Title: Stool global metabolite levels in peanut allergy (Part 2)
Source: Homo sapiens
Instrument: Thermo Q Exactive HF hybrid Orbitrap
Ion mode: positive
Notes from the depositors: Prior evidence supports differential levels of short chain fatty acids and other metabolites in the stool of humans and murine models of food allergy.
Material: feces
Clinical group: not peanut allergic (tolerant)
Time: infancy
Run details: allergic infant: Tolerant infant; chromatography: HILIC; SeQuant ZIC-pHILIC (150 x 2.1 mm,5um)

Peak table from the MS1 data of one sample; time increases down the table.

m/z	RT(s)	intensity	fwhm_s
157.072	492	1.2e5	13
218.115	492	1.2e5	19
574.176	492	1.1e5	15
189.123	492	1.1e5	16
155.076	492	1.0e5	17
93.045	492	9.3e4	11
429.210	492	9.1e4	7
161.129	492	8.2e4	14
182.081	492	8.1e4	11
86.061	492	7.2e4	15
151.058	493	4.0e5	15
88.062	493	1.8e5	11
88.092	493	1.6e5	13
545.202	493	1.5e5	15
248.114	493	1.1e5	24
270.078	493	1.0e5	8
154.073	493	8.9e4	26
428.174	493	8.4e4	10
314.143	493	8.3e4	19
159.092	493	8.0e4	17
149.623	493	7.9e4	15
189.124	493	7.1e4	14
363.217	493	7.0e4	13
147.077	493	6.7e4	12
127.073	493	6.5e4	9
185.045	493	6.5e4	13
109.064	495	4.5e5	16
192.087	495	3.6e5	17
230.114	495	3.6e5	27
102.056	495	2.6e5	15
496.176	495	2.5e5	12
114.056	495	1.7e5	14
208.062	495	1.6e5	10
203.103	495	1.3e5	14
147.066	495	1.2e5	11
70.066	495	1.1e5	16
202.229	495	8.7e4	15
204.124	495	7.2e4	19
428.179	495	6.8e4	9
150.496	495	6.6e4	15
146.082	497	3.5e5	15
163.133	497	2.6e5	60
139.021	497	2.3e5	14
88.061	497	2.2e5	10
156.037	497	1.8e5	11
280.138	497	1.8e5	30
189.088	497	1.2e5	11
95.061	497	9.4e4	17
172.097	497	7.7e4	15
180.124	497	7.6e4	14
218.139	497	6.9e4	11
319.102	497	6.7e4	23
184.061	497	6.5e4	23
183.075	498	5.0e5	11
150.092	498	3.9e5	15
170.082	498	2.2e5	15
156.107	498	1.5e5	15
176.092	498	1.4e5	6
191.056	498	1.4e5	13
90.092	498	1.3e5	23
151.056	498	1.2e5	19
186.076	498	1.2e5	7
240.097	498	9.3e4	12
120.066	498	8.1e4	14
163.072	499	4.1e5	11
152.129	499	2.4e5	59
102.056	499	1.5e5	6
196.071	499	1.0e5	15
214.118	499	8.9e4	12
148.043	499	8.5e4	14
220.119	499	6.9e4	12
214.092	500	2.6e5	20
142.050	500	1.9e5	16
184.072	500	1.7e5	10
146.061	500	1.2e5	9
184.061	500	9.6e4	8
248.112	500	8.7e4	22
187.037	500	7.4e4	10
227.080	500	7.3e4	6
101.080	500	7.1e4	6
260.148	500	6.3e4	9
230.113	502	4.1e5	21
150.026	502	2.4e5	8
227.115	502	2.1e5	17
158.058	502	1.4e5	15
196.072	502	1.1e5	13
190.108	502	9.7e4	49
928.277	502	9.6e4	67
371.146	502	9.2e4	13
100.113	502	7.8e4	8
187.058	502	7.6e4	9
227.078	502	7.2e4	12
236.148	502	6.8e4	19
214.120	502	6.5e4	17
196.060	502	6.5e4	8
254.101	503	9.6e4	20
236.151	503	7.6e4	13
227.113	504	1.9e5	23
371.150	504	8.6e4	11
200.093	504	8.1e4	15
254.104	504	6.9e4	19
157.026	506	1.6e5	9
170.082	506	1.5e5	11
218.102	506	1.2e5	10
352.141	506	9.4e4	20
100.051	507	1.4e5	12
205.083	507	6.7e4	11
157.096	508	1.9e5	7
352.144	508	7.5e4	22
202.229	508	7.3e4	16
213.123	508	7.2e4	18
178.108	508	6.7e4	12
139.018	510	3.8e5	45
114.067	510	2.4e5	5
245.082	510	1.9e5	18
171.150	510	1.5e5	22
96.045	510	9.0e4	14
198.022	510	8.9e4	9
246.110	510	7.2e4	15
132.066	510	6.6e4	7
105.043	510	6.3e4	32
237.086	511	2.2e5	30
187.072	511	1.9e5	13
188.129	511	8.1e4	10
284.133	511	7.3e4	16
212.038	511	7.1e4	11
316.174	511	7.1e4	8
145.098	511	7.1e4	11
168.087	511	7.0e4	15
213.124	511	7.0e4	44
465.172	512	3.4e5	13
218.103	512	3.3e5	27
146.981	512	2.1e5	69
168.066	512	1.8e5	15
228.134	512	1.3e5	15
194.049	512	8.2e4	23
213.084	512	7.3e4	19
260.052	512	6.5e4	15
194.103	512	6.4e4	11
190.108	514	3.7e5	12
465.167	514	3.3e5	13
228.098	514	3.3e5	12
148.061	514	2.6e5	13
243.075	514	1.2e5	20
228.135	514	1.2e5	18
96.045	514	1.0e5	18
164.038	514	8.0e4	23
256.117	514	8.0e4	22
284.136	514	6.7e4	15
237.088	515	2.0e5	32
200.176	515	1.9e5	14
150.113	515	1.8e5	12
172.072	515	1.6e5	18
90.092	515	1.6e5	27
187.072	515	1.2e5	10
153.041	515	1.0e5	16
222.037	515	8.6e4	12
256.119	515	8.4e4	19
212.040	515	7.6e4	12
204.035	515	6.5e4	11
275.125	517	2.9e5	20
90.056	517	1.8e5	20
205.119	517	1.6e5	15
126.056	517	1.3e5	20
184.061	517	1.0e5	12
202.228	517	7.3e4	23
206.139	518	3.9e5	11
275.123	518	2.4e5	26
133.106	518	1.2e5	18
212.065	518	1.0e5	16
265.081	518	9.2e4	15
131.046	518	8.7e4	11
171.102	518	7.1e4	8
105.043	518	6.3e4	44
228.099	521	1.8e5	9
145.061	521	1.4e5	11
243.073	521	1.2e5	18
211.095	521	8.7e4	14
189.113	521	8.4e4	14
215.139	521	6.4e4	11
470.154	522	1.3e5	24
182.068	522	1.2e5	16
133.061	522	9.3e4	16
133.106	522	8.8e4	12
447.219	522	7.8e4	26
139.018	523	3.7e5	28
203.103	523	2.5e5	23
198.098	523	1.7e5	14
470.149	523	1.6e5	18
171.150	523	1.6e5	27
203.053	523	1.5e5	11
195.038	523	1.4e5	12
236.077	523	1.1e5	16
164.067	523	1.1e5	20
256.128	523	1.0e5	13
256.131	523	9.9e4	16
216.098	523	9.1e4	15
386.227	523	8.6e4	17
214.091	525	3.9e5	34
224.112	525	3.1e5	18
